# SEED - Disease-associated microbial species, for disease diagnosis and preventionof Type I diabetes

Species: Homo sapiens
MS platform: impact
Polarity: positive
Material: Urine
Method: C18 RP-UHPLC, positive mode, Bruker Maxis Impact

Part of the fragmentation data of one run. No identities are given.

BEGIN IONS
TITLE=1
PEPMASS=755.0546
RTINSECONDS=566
117.092 524
157.106 188
157.123 170
175.135 443
186.126 341
215.149 189
233.179 240
244.169 178
331.215 193
371.249 150
389.256 527
447.301 999
448.300 212
503.324 187
505.344 888
506.340 289
563.383 571
564.383 157
621.430 345
679.471 476
680.479 256
720.491 147
737.515 280
738.516 160
751.525 493
752.536 292
753.505 340
END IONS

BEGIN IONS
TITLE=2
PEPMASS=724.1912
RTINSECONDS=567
117.094 124
380.254 197
389.258 109
409.273 196
409.775 102
438.292 263
438.796 93
447.301 171
467.318 267
496.332 180
496.843 138
505.342 204
525.362 243
525.863 132
554.382 130
563.385 137
583.401 144
621.432 123
679.469 197
720.494 597
720.994 999
721.498 609
722.001 159
722.150 122
722.494 292
END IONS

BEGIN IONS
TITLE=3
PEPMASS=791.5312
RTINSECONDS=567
365.139 25
756.524 37
757.032 36
757.533 999
758.034 775
758.536 430
759.036 157
759.538 47
788.884 72
789.219 79
789.554 90
789.881 29
791.535 34
END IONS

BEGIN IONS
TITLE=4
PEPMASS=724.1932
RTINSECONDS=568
117.093 130
186.127 101
331.214 71
380.254 158
389.260 124
409.277 197
409.773 110
438.295 184
438.800 93
447.298 110
467.314 217
467.814 98
496.337 167
496.840 102
505.335 97
525.362 99
525.859 79
554.378 125
563.384 110
612.426 77
621.427 72
679.471 165
720.495 627
720.996 999
721.498 507
722.001 168
722.486 140
END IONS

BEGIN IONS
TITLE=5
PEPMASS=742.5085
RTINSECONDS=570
115.077 61
117.091 86
157.105 36
186.127 36
265.966 23
331.209 27
371.245 32
389.258 61
445.287 21
447.299 85
503.328 24
505.340 53
563.386 50
564.386 24
621.425 36
679.474 41
719.505 37
725.510 178
725.841 132
726.173 43
737.511 32
739.521 26
739.584 44
740.185 75
740.516 95
740.588 36
740.859 47
742.508 999
END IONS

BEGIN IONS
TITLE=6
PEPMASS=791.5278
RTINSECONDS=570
365.139 23
438.288 21
583.404 22
719.504 25
720.501 26
725.495 29
725.844 66
726.188 30
749.026 22
756.524 187
757.020 121
757.532 999
757.969 42
758.034 776
758.536 468
759.037 182
759.536 46
765.509 25
787.559 136
788.055 175
788.559 106
788.705 23
788.890 192
789.036 35
789.221 185
789.451 30
789.553 205
789.887 66
END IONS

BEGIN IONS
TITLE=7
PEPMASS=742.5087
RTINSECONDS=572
87.045 17
117.093 10
148.006 8
175.136 13
226.954 13
265.966 11
313.208 7
331.216 8
429.287 9
447.309 12
505.338 13
563.385 10
679.474 10
717.485 8
717.816 11
719.503 20
720.015 13
725.510 86
725.845 46
726.178 10
739.491 10
739.580 20
739.953 7
740.183 16
740.523 35
740.600 17
740.860 25
742.507 999
END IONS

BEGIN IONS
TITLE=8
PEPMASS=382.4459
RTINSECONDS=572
158.190 49
174.785 36
382.446 999
END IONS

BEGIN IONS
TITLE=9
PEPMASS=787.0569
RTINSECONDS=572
117.093 8
226.955 7
398.887 6
447.295 10
679.469 7
756.526 8
757.537 39
758.040 24
758.542 9
783.549 11
783.606 16
783.882 10
784.294 7
784.527 10
784.597 14
785.527 22
787.055 999
END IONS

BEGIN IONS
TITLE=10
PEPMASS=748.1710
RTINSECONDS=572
117.093 39
226.952 25
447.296 31
505.347 36
563.380 24
679.466 23
725.507 913
725.701 26
725.845 999
726.179 777
726.408 20
726.514 413
726.733 21
726.846 149
727.188 30
744.013 32
744.514 99
744.855 113
745.011 36
745.190 113
745.527 101
745.861 56
746.528 40
END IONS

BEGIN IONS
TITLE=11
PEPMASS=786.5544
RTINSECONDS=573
117.093 7
157.106 8
175.133 6
186.127 7
226.955 6
389.256 7
505.343 10
563.386 9
621.435 5
737.514 7
757.535 7
783.603 14
783.887 5
784.594 7
786.554 999
END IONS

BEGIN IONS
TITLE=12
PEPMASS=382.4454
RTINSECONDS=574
382.361 36
382.446 999
END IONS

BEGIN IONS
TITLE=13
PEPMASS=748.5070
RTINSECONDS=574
226.957 32
725.510 999
725.599 22
725.845 988
726.178 672
726.513 420
726.843 138
727.182 65
727.512 28
744.519 22
744.857 108
745.196 202
745.534 151
745.863 31
746.206 24
746.505 23
746.546 25
746.833 58
748.512 26
END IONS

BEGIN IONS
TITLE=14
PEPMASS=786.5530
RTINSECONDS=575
117.092 6
175.135 7
389.258 7
447.300 8
505.342 6
563.386 7
621.428 5
786.554 999
END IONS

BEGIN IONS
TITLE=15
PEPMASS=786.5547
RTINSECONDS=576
389.258 6
447.300 6
505.344 7
563.386 7
621.424 5
679.469 5
786.553 999
END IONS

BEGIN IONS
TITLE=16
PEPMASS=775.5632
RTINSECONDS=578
115.076 238
117.092 826
157.106 367
157.124 232
175.135 657
186.127 377
226.955 306
233.178 476
313.204 433
331.212 422
389.256 828
447.301 951
448.303 213
505.343 999
506.348 331
563.386 581
621.427 538
622.428 221
679.474 612
680.474 270
725.499 202
726.508 208
737.516 409
738.516 237
772.032 728
772.531 558
773.040 310
773.545 278
END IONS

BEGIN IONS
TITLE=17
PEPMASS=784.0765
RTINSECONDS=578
99.081 217
117.092 458
157.105 255
157.123 291
175.135 550
186.126 417
215.147 276
233.178 319
313.205 183
331.215 279
389.260 701
447.299 999
505.342 969
506.344 241
563.384 689
564.388 257
621.430 689
679.470 786
680.472 287
725.513 458
725.851 535
726.185 240
726.514 230
737.518 386
738.513 211
780.863 191
781.208 244
781.538 352
END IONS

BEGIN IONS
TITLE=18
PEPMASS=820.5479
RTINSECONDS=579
785.546 35
786.039 28
786.556 999
787.057 896
787.556 557
788.061 171
788.560 49
803.248 21
END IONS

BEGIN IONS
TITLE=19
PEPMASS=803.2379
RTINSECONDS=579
157.106 25
157.125 21
158.968 23
186.127 31
215.147 20
226.953 54
467.320 26
505.335 19
525.363 20
583.403 23
621.428 26
725.500 27
725.851 24
765.534 29
771.525 33
780.870 32
799.535 21
800.552 40
800.807 30
801.052 43
801.477 20
801.523 31
801.562 41
803.236 999
END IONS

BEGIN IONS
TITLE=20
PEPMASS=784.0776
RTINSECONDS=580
99.082 223
117.092 614
157.105 323
175.136 479
186.127 370
215.149 246
233.181 324
313.204 335
389.258 634
390.258 221
447.299 999
448.305 239
505.343 843
506.347 236
563.387 811
564.399 286
621.429 797
622.433 245
679.472 641
680.476 287
725.503 398
725.846 917
726.182 507
737.516 452
738.508 253
780.856 351
781.200 491
781.530 604
END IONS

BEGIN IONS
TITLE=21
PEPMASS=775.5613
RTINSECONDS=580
115.076 85
117.092 284
157.105 105
157.125 82
175.135 175
186.127 124
226.954 75
233.177 100
313.204 99
331.211 95
371.244 95
389.257 320
447.297 363
448.303 77
503.323 73
505.342 258
506.345 71
561.369 85
563.384 250
621.430 169
679.472 200
680.475 91
737.516 119
771.529 228
772.032 999
772.533 647
773.037 266
773.538 128
END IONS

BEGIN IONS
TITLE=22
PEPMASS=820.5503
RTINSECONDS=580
785.540 52
786.050 36
786.555 999
787.055 909
787.557 476
788.062 191
788.559 55
816.579 28
817.081 37
818.562 21
END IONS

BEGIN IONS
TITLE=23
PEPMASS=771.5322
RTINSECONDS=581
115.077 29
117.091 43
157.123 25
158.966 36
175.133 35
226.954 176
233.177 34
362.932 37
389.256 67
447.298 71
505.343 81
563.384 67
621.428 61
679.468 23
725.508 107
725.841 148
726.180 82
726.513 46
737.511 42
745.191 39
745.871 33
748.523 27
768.871 27
769.198 46
769.451 36
769.534 55
769.944 34
771.530 999
END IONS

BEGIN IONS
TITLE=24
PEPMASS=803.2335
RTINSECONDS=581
117.091 26
186.126 18
226.956 70
362.931 17
447.302 17
467.331 17
496.348 19
555.383 22
725.517 21
725.850 34
726.178 24
766.026 19
771.522 99
772.032 125
772.526 65
773.039 37
781.529 21
785.298 17
800.534 32
801.544 36
803.236 999
END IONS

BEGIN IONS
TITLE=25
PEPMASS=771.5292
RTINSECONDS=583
87.046 19
117.092 28
158.966 17
175.134 14
226.955 116
294.941 17
362.932 22
389.255 14
430.919 23
447.299 24
505.340 17
563.383 19
621.430 16
679.475 20
725.507 76
725.843 89
726.181 44
737.509 21
745.192 21
745.524 17
748.527 25
752.177 17
768.865 28
769.202 30
769.446 24
769.532 32
769.958 23
771.529 999
END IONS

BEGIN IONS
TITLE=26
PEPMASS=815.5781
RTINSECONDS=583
157.126 7
175.134 11
226.954 18
255.160 7
447.303 7
505.349 11
679.462 8
725.844 6
785.549 19
786.044 7
786.555 127
787.057 110
787.566 25
789.221 7
812.558 9
813.468 15
813.550 11
813.621 12
813.983 13
815.575 999
END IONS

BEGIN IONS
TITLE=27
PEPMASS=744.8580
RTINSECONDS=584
226.958 42
265.967 31
725.511 815
725.737 34
725.843 999
726.179 521
726.513 240
726.848 68
727.188 20
741.509 30
741.598 71
741.818 20
742.510 38
742.604 62
743.014 45
744.856 408
END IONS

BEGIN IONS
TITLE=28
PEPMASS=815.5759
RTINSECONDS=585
117.091 6
157.105 7
175.133 5
186.126 6
226.954 7
389.256 6
447.297 6
505.341 7
563.382 7
679.476 7
786.552 22
787.060 11
812.568 6
813.975 6
815.576 999
END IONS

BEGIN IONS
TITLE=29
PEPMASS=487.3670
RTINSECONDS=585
80.950 42
90.977 78
158.966 86
216.923 100
218.922 56
222.912 35
226.954 32
240.922 86
330.891 42
485.352 73
487.367 999
END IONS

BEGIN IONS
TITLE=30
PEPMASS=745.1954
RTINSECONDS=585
158.967 24
226.953 50
265.967 21
725.510 910
725.844 999
726.074 21
726.180 602
726.512 223
726.849 108
727.179 28
727.507 21
741.501 24
741.594 74
742.511 52
742.599 73
743.005 31
743.508 24
743.544 26
743.593 24
745.191 689
END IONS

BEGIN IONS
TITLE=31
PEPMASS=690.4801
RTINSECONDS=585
158.968 35
216.925 128
226.953 84
352.900 37
668.791 35
672.201 35
687.162 29
687.474 60
687.552 49
688.476 55
688.546 29
690.483 999
END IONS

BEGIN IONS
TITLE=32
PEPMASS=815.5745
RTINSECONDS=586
117.091 7
389.257 6
447.300 7
505.344 8
815.575 999
END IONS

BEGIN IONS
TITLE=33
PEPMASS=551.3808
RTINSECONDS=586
216.924 12
240.924 17
331.213 13
337.113 26
338.110 13
549.541 16
549.875 26
551.379 999
END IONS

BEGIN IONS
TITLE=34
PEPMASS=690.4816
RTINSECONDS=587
158.965 32
216.926 69
226.955 125
444.786 28
668.461 42
668.782 25
687.462 34
687.554 51
687.799 27
688.480 33
690.484 999
END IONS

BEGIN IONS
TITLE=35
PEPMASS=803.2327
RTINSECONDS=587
115.077 49
117.092 78
157.105 43
157.125 57
175.136 83
186.128 49
226.956 67
233.178 27
313.206 39
331.214 49
371.242 37
389.256 125
447.300 148
505.343 116
506.341 33
563.386 81
621.427 90
679.472 71
735.504 30
737.511 55
738.516 39
771.533 99
772.031 56
795.558 74
800.548 72
801.058 42
801.550 30
803.236 999
END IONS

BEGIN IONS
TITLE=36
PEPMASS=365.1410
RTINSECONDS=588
90.978 865
129.990 45
158.966 454
161.021 45
163.075 47
184.890 108
226.955 206
243.103 74
300.883 54
365.142 999
END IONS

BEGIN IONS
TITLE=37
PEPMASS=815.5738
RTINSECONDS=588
117.092 7
175.135 5
389.258 6
447.302 7
505.339 6
563.383 6
679.468 5
815.575 999
END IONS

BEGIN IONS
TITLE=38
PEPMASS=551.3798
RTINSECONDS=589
240.921 10
390.859 6
447.291 11
548.346 5
549.384 8
551.379 999
END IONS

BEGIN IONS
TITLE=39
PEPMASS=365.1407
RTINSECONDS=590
90.978 610
158.966 440
161.018 51
226.955 161
243.103 63
365.142 999
END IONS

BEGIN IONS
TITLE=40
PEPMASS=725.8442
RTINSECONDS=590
117.092 7
175.135 5
380.252 10
389.256 7
409.271 13
409.779 6
438.296 16
438.797 7
447.296 7
467.315 11
467.815 5
496.342 11
496.848 5
525.361 5
525.858 5
554.381 6
563.387 6
679.467 6
722.151 5
722.490 17
722.833 10
723.162 7
723.487 6
725.844 999
END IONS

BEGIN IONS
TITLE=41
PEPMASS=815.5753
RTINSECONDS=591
447.302 6
505.343 6
563.383 6
621.430 6
815.576 999
END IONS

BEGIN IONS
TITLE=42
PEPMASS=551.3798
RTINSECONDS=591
331.214 7
337.108 5
338.111 8
389.262 7
438.291 6
505.342 6
549.393 5
551.380 999
END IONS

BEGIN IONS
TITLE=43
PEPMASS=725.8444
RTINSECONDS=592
117.092 7
175.135 6
226.954 8
380.254 8
380.753 7
389.261 7
409.279 6
438.298 11
467.314 11
496.339 11
505.342 7
525.358 11
563.383 10
621.429 6
679.469 7
722.150 6
722.494 13
722.820 9
723.156 7
723.488 6
725.845 999
END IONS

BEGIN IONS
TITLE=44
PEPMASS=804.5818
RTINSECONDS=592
115.076 55
117.093 182
157.106 59
175.134 116
186.126 93
226.956 61
233.178 60
313.201 49
331.216 85
371.244 72
389.257 192
447.298 221
505.340 181
563.384 134
564.385 66
621.425 176
622.432 60
679.474 153
680.475 56
737.514 122
795.560 73
796.562 51
800.553 245
801.055 994
801.555 593
802.058 260
802.549 110
802.903 999
END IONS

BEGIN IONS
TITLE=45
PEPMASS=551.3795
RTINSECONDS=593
158.961 5
389.256 9
447.299 8
551.380 999
END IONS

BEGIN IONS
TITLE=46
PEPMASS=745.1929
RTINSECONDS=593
226.954 12
265.965 10
351.230 13
409.774 11
438.296 24
438.799 11
495.323 11
496.344 16
496.839 10
525.364 11
612.419 10
725.511 310
725.724 12
725.846 262
726.108 12
726.180 181
726.514 86
726.844 30
737.519 11
741.592 49
741.836 12
742.013 15
742.518 14
742.592 27
743.017 13
743.509 12
743.601 15
745.192 999
END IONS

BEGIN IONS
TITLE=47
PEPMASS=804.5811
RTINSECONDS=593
99.083 29
117.093 110
157.124 49
175.136 46
186.126 44
226.956 60
233.177 44
331.217 38
389.256 73
447.299 124
503.326 32
505.341 87
563.384 90
564.385 35
621.428 76
679.469 63
680.481 37
737.511 61
795.554 34
800.550 243
800.948 40
801.053 999
801.210 33
801.556 617
802.057 237
802.561 96
802.901 541
803.060 33
END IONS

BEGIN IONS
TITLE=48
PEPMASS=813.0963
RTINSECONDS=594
117.093 329
157.105 276
157.124 451
175.135 483
177.119 183
186.126 418
215.148 242
226.955 208
244.170 179
313.204 214
331.217 282
389.257 569
390.265 184
447.298 882
448.303 248
505.339 640
506.349 275
563.384 999
619.413 199
621.428 627
622.429 199
679.471 541
680.476 274
737.514 479
738.514 302
778.531 179
795.557 435
END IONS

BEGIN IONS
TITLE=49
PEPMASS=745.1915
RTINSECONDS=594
226.956 19
265.966 13
409.274 17
438.295 10
438.797 11
467.318 20
467.811 9
496.339 14
496.837 16
525.863 9
621.428 12
679.472 10
720.498 11
725.511 227
725.763 11
725.846 244
726.179 130
726.510 64
726.847 45
737.516 11
741.536 13
741.597 25
742.017 17
742.516 17
742.599 20
743.393 9
743.599 13
745.192 999
END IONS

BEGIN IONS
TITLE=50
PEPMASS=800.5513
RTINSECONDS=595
87.046 18
99.082 10
115.074 10
117.091 19
157.103 10
157.126 16
175.132 17
186.127 10
226.954 20
233.178 23
389.259 32
447.300 30
505.340 27
563.390 27
621.429 38
622.436 12
679.469 26
680.476 14
737.515 29
744.848 12
745.177 17
745.530 12
777.542 14
778.052 10
795.555 16
797.603 13
798.518 12
800.551 999
END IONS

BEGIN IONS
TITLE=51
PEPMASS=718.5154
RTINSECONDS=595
186.129 354
226.954 999
330.892 423
342.227 242
348.906 266
380.248 476
409.273 635
409.773 324
416.892 261
420.865 308
438.296 833
438.793 283
439.299 264
447.300 697
466.868 357
467.316 979
467.815 356
496.330 485
496.840 372
505.342 350
525.358 514
554.384 412
679.473 259
693.137 275
714.992 253
715.495 306
716.484 257
716.821 346
END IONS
